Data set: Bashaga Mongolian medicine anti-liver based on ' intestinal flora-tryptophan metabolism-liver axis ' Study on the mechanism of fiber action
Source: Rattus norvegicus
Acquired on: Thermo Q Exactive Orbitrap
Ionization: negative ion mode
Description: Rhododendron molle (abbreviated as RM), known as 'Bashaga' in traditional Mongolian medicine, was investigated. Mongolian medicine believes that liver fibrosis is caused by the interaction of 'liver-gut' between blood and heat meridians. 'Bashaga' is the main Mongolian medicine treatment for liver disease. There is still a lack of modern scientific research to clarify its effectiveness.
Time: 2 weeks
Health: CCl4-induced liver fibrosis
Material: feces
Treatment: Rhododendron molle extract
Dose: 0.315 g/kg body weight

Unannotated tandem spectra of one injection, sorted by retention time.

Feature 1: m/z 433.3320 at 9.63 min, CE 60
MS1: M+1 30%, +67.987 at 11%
277.0734[89%]
212.0029[95%]
120.0167[87%]
118.0049[88%]
116.9269[88%]
61.9869[100%]

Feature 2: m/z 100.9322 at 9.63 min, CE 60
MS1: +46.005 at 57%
100.9595[2%]
100.9321[6%]
100.9245[8%]
99.9243[100%]

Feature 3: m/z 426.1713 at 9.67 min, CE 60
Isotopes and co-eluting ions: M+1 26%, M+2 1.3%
365.5094[7%]
179.2749[7%]
166.7317[7%]
116.9272[7%]
99.9244[100%]
92.3415[35%]
67.1418[6%]
60.7439[7%]
60.7408[6%]
51.4889[5%]

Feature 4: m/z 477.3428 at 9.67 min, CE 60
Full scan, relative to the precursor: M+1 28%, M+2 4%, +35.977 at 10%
469.5850[21%]
458.3105[26%]
154.7830[21%]
148.7282[18%]
141.4108[19%]
116.9921[19%]
96.9585[38%]
92.3429[100%]
68.1766[21%]
66.8705[18%]
66.5651[17%]
51.4756[15%]
50.8217[15%]

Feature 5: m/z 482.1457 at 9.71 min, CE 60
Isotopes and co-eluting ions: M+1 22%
357.6593[24%]
217.2452[27%]
116.9268[100%]
99.9243[62%]
61.9869[30%]

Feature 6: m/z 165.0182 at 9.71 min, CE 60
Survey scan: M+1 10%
136.8809[67%]
95.3974[62%]
78.0799[57%]
61.9868[100%]
54.4946[50%]

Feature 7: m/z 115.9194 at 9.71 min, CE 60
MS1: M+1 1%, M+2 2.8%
115.9193[14%]
100.9244[5%]
99.9243[100%]

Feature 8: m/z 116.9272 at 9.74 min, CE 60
116.9271[12%]
100.9246[14%]
99.9244[100%]

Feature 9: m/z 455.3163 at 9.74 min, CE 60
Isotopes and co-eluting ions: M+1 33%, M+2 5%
455.3125[93%]
440.1455[69%]
57.0330[100%]
55.0173[61%]

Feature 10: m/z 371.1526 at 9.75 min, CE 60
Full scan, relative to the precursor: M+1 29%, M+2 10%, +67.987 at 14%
263.7353[5%]
228.9084[5%]
200.0989[4%]
194.0574[4%]
158.7991[5%]
122.8312[4%]
116.9270[83%]
115.9191[11%]
110.0538[5%]
99.9243[100%]
88.1129[4%]
79.9559[6%]
75.9810[4%]

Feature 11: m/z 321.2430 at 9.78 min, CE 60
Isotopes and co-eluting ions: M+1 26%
162.6044[82%]
120.7968[100%]
119.8898[90%]
116.1661[95%]
89.3509[83%]
59.0934[78%]

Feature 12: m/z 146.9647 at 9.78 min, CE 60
61.9869[100%]

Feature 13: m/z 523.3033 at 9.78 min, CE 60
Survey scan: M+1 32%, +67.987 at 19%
474.4384[100%]
127.9511[83%]
93.8809[85%]
78.9575[94%]

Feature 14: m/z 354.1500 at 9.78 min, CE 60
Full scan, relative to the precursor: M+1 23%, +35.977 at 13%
337.1841[5%]
281.9963[5%]
266.9071[5%]
224.7914[6%]
100.9245[7%]
99.9243[100%]
59.9566[4%]

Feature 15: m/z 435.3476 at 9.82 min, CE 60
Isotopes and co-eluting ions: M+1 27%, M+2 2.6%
393.0083[82%]
120.0194[67%]
81.0331[100%]
61.9869[81%]

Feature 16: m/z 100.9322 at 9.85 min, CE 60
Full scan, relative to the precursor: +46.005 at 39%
100.9594[2%]
100.9321[5%]
100.9245[10%]
99.9243[100%]

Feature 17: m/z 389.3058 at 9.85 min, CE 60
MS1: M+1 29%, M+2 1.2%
201.8065[72%]
135.0435[100%]
99.9241[100%]
76.0991[78%]
75.9567[68%]

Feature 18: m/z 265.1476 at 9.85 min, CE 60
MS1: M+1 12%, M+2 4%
96.9586[100%]
95.9508[7%]
79.9558[20%]
61.9868[7%]

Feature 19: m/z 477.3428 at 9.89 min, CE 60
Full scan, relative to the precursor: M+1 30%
444.0158[23%]
407.0428[27%]
335.1953[25%]
314.3548[22%]
134.1199[22%]
96.9584[100%]
79.9556[19%]
61.9867[27%]
51.0081[18%]

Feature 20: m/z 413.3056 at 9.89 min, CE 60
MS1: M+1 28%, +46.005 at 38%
191.6516[24%]
184.5405[26%]
171.7853[27%]
98.1571[23%]
92.3450[100%]
89.6883[21%]
89.5773[26%]
79.3917[18%]
77.6259[20%]
60.5388[19%]
59.7437[19%]
56.1685[18%]
55.0931[19%]

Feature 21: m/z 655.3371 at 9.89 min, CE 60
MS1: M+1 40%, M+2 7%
92.3422[16%]
61.9869[100%]

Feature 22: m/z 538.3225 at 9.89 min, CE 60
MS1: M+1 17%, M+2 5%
521.1624[6%]
411.8648[6%]
383.9747[6%]
317.2562[7%]
201.7908[6%]
61.9869[100%]

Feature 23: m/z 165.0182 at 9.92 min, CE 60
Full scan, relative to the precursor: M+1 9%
141.5453[60%]
138.2506[63%]
89.9242[100%]
84.9952[58%]
76.5014[62%]
64.5349[64%]
61.9869[94%]
56.4765[55%]

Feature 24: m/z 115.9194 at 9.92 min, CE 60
115.9193[15%]
100.9244[5%]
99.9243[100%]

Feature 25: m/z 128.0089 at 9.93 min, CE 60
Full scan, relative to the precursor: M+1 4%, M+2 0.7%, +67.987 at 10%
128.0084[100%]
107.5452[78%]
99.2512[93%]
70.8889[82%]
57.2629[65%]
51.5910[74%]

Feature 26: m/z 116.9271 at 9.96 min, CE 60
116.9271[11%]
100.9244[15%]
99.9243[100%]

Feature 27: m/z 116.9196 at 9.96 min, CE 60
100.9244[15%]
99.9243[100%]

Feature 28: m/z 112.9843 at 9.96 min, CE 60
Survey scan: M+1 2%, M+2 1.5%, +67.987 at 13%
97.9299[100%]

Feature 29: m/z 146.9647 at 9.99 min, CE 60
61.9869[100%]

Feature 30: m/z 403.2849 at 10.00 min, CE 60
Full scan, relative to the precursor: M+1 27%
285.9226[8%]
272.8515[9%]
149.0594[100%]
136.0515[10%]
135.0440[8%]
121.0644[54%]
120.8645[7%]

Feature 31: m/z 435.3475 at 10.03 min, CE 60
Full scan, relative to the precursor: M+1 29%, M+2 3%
404.6543[30%]
307.1103[30%]
197.0297[28%]
149.8406[27%]
95.9188[25%]
81.0330[100%]

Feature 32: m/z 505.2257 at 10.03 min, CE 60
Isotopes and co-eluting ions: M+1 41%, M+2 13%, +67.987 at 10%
116.9272[98%]
115.9192[12%]
99.9241[100%]
61.9868[10%]

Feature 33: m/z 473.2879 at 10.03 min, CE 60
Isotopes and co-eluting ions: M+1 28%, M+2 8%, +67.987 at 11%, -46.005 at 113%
227.7368[28%]
150.9457[35%]
122.0359[100%]
97.0853[33%]
78.9468[27%]

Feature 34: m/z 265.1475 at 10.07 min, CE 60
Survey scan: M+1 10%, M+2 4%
96.9586[100%]
95.9508[5%]
79.9558[20%]

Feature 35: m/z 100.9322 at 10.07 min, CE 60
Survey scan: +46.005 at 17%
100.9592[2%]
100.9321[6%]
100.9245[9%]
99.9243[100%]

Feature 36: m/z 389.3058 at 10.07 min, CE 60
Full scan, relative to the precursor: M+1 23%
69.9535[100%]
63.9714[95%]
62.0440[92%]
59.0283[99%]

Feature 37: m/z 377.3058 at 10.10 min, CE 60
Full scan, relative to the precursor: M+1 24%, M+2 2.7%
354.6352[31%]
122.0363[30%]
119.4282[27%]
106.8394[31%]
94.3831[32%]
92.3411[100%]
81.0331[31%]
71.3804[25%]
61.9869[29%]
61.5748[26%]
59.4056[25%]
58.3953[25%]
54.3022[26%]

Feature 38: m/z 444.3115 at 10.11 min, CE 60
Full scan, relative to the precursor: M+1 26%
350.1886[90%]
312.8543[87%]
299.1757[82%]
139.9122[82%]
119.0490[100%]
78.9648[90%]

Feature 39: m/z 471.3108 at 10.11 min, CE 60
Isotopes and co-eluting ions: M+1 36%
406.7374[84%]
278.3000[100%]
109.0643[89%]
85.9426[74%]
54.9723[70%]

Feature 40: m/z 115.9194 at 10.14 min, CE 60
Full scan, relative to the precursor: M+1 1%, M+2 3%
115.9193[8%]
100.9245[6%]
99.9243[100%]

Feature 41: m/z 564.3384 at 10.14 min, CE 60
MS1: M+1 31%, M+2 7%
521.1882[5%]
61.9869[100%]

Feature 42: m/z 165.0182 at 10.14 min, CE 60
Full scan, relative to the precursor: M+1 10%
96.8425[65%]
94.7519[65%]
92.3393[96%]
89.9242[92%]
87.2506[80%]
73.7506[67%]
64.3110[61%]
61.9868[100%]

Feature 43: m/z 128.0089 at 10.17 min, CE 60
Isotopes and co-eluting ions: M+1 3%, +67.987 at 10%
99.9247[28%]
92.3418[100%]
68.1514[31%]

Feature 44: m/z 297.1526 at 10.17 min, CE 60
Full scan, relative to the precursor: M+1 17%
183.0110[100%]
119.0491[30%]
79.9557[13%]
59.0122[12%]

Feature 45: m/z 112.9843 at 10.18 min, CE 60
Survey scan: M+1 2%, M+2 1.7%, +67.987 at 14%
97.9298[100%]

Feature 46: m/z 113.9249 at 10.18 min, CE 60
113.9249[16%]
97.9298[100%]

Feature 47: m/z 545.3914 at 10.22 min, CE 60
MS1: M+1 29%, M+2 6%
61.9869[100%]

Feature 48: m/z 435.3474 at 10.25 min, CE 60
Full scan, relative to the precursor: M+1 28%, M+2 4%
311.3273[91%]
311.1511[93%]
209.0769[91%]
144.0254[100%]
63.0613[85%]
60.0345[77%]
59.9438[78%]

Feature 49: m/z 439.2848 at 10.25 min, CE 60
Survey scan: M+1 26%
422.4175[11%]
402.2605[10%]
314.0394[10%]
280.9319[10%]
241.0051[9%]
159.8321[9%]
149.0595[71%]
121.0643[47%]
115.9193[34%]
99.9242[18%]
78.9576[100%]
58.0231[9%]

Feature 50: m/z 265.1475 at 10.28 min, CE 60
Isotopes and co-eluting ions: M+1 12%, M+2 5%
96.9587[100%]
95.9508[6%]
79.9559[19%]
61.9867[4%]

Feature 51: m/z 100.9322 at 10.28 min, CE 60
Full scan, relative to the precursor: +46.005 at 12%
100.9594[2%]
100.9321[6%]
100.9244[9%]
99.9243[100%]

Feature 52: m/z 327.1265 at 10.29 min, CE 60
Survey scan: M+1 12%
322.8219[5%]
116.9270[100%]
115.9190[21%]
109.1482[5%]
100.9241[5%]
99.9243[92%]

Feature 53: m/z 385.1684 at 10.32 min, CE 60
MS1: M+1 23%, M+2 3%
348.2457[4%]
116.9270[94%]
115.9193[14%]
100.9244[5%]
99.9242[100%]

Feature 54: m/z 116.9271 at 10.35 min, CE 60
116.9272[12%]
100.9245[15%]
99.9243[100%]

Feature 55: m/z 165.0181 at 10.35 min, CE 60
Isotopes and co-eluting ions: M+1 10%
101.7481[15%]
92.7176[16%]
92.3429[100%]
90.4667[14%]
89.9238[15%]
63.8070[17%]
61.9868[29%]
52.7129[11%]

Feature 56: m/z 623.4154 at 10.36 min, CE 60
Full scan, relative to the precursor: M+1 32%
521.1652[32%]
362.8004[29%]
331.0456[30%]
163.0753[100%]
152.1059[26%]
149.0600[38%]
71.0122[28%]
59.0124[94%]

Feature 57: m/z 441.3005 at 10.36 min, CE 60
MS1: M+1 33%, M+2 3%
209.9452[13%]
207.1418[14%]
194.9792[12%]
149.0601[100%]
121.0644[51%]
99.9247[16%]
96.9586[65%]
95.9509[14%]
77.0252[13%]
61.9868[13%]

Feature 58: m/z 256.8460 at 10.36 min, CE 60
190.5428[9%]
116.9269[75%]
111.7189[8%]
99.9242[100%]
88.5193[8%]
82.5324[8%]
72.4865[8%]
69.5354[7%]
61.5304[7%]
61.3129[8%]
51.4489[7%]

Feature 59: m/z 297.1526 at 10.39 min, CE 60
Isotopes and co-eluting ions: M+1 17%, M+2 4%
184.0147[7%]
183.0111[100%]
119.0488[78%]
79.9558[35%]

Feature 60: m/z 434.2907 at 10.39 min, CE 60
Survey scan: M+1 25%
108.0441[100%]
107.0362[32%]
91.0174[6%]

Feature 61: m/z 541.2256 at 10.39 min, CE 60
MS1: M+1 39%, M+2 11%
322.0810[5%]
162.1824[4%]
116.9268[20%]
115.9194[9%]
100.9242[8%]
99.9243[100%]

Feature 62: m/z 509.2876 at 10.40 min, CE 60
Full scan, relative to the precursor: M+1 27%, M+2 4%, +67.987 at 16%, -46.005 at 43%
441.5069[20%]
437.0186[21%]
149.0588[100%]
121.0646[28%]
96.9586[27%]
92.1124[21%]
50.0521[17%]

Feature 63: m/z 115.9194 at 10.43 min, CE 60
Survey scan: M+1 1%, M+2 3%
115.9193[14%]
100.9244[5%]
99.9243[100%]

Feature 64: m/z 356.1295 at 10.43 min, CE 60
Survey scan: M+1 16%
271.1514[5%]
254.1730[5%]
172.2122[5%]
108.9453[4%]
99.9244[100%]
61.9868[26%]

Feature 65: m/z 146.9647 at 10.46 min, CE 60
61.9869[100%]

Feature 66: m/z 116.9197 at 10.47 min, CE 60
100.9244[15%]
99.9243[100%]

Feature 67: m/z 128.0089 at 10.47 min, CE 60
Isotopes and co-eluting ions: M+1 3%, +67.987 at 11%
128.0093[100%]
100.3272[94%]
91.6947[94%]
79.2431[98%]
53.4071[76%]

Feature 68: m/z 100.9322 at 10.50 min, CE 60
100.9595[1%]
100.9321[8%]
100.9244[8%]
99.9243[100%]

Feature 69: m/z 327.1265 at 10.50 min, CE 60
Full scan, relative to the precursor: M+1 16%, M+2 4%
249.0315[5%]
116.9271[100%]
115.9188[8%]
99.9243[93%]
83.0995[5%]

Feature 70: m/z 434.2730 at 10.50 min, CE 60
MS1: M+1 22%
183.8941[23%]
131.8311[23%]
108.0439[100%]
85.9840[24%]
61.9866[19%]
57.9099[19%]

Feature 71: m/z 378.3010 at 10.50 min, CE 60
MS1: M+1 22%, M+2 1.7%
336.5449[29%]
116.0706[45%]
113.6508[25%]
99.9242[47%]
92.3426[100%]
69.6003[21%]
61.4223[23%]
58.8095[21%]
58.6168[19%]
56.2204[18%]

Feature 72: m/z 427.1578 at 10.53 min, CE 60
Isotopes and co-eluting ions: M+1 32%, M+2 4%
116.9270[41%]
115.9192[23%]
100.9321[5%]
99.9243[100%]

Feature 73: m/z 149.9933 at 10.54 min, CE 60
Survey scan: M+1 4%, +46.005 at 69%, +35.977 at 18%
118.8982[100%]
92.3404[29%]
89.0396[26%]
84.8753[26%]
74.6188[28%]
69.4385[23%]
59.5043[21%]
57.5683[21%]
50.3441[21%]

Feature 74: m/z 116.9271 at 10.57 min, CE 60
116.9270[12%]
100.9244[14%]
99.9243[100%]

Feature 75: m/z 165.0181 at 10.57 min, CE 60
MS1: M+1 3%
138.2848[48%]
134.5020[43%]
92.3454[55%]
92.3400[100%]
89.9240[41%]
72.2718[37%]
62.6574[42%]
61.9869[54%]
52.2013[34%]

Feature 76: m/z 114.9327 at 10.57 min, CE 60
99.9243[100%]
97.9299[8%]

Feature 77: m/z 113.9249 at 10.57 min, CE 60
113.9247[13%]
97.9298[100%]

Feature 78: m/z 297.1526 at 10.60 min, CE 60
297.1519[4%]
183.0113[100%]
119.0486[26%]
79.9558[5%]

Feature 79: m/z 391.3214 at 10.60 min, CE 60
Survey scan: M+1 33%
391.3220[100%]
359.4033[15%]
292.8447[16%]
205.8470[16%]
198.0245[18%]
169.0903[15%]
122.0357[28%]
89.9449[15%]
87.9475[19%]
81.0330[87%]
55.9015[15%]

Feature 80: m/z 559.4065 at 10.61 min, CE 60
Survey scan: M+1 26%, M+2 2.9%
61.9869[100%]

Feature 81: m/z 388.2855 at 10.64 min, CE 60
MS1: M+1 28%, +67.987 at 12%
335.7946[92%]
318.9004[99%]
243.1511[85%]
239.1927[100%]
51.0805[72%]

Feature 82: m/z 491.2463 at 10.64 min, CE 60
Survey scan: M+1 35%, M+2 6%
137.0233[11%]
115.9194[11%]
109.0280[9%]
99.9243[100%]

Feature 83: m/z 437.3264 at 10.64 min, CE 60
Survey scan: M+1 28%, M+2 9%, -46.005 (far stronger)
180.9889[56%]
149.4420[60%]
116.9273[78%]
99.9242[85%]
92.3442[100%]
92.3390[70%]
64.8058[52%]
56.8306[51%]
53.8229[45%]
51.7436[38%]

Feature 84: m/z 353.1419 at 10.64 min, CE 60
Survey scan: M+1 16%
329.8246[5%]
261.9941[6%]
207.9294[6%]
116.9271[93%]
115.9192[12%]
99.9244[100%]
85.9208[5%]

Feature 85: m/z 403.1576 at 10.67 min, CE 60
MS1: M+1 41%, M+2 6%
264.3235[18%]
116.9271[63%]
99.9243[100%]
68.0766[14%]

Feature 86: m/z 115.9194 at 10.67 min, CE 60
115.9193[15%]
100.9244[5%]
99.9243[100%]

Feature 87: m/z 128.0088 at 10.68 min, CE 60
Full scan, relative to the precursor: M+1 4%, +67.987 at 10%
92.6667[96%]
75.7107[100%]
54.2756[71%]

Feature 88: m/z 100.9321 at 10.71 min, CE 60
100.9596[2%]
100.9321[7%]
100.9245[9%]
99.9243[100%]

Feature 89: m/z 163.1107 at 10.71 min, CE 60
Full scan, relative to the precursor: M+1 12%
158.6592[31%]
92.3448[64%]
66.0621[22%]
61.9869[100%]
53.4141[22%]
51.4012[19%]
50.9409[19%]

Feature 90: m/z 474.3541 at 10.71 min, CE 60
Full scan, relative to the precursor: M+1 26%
92.3432[16%]
61.9869[100%]

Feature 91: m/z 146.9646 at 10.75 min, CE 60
61.9869[100%]
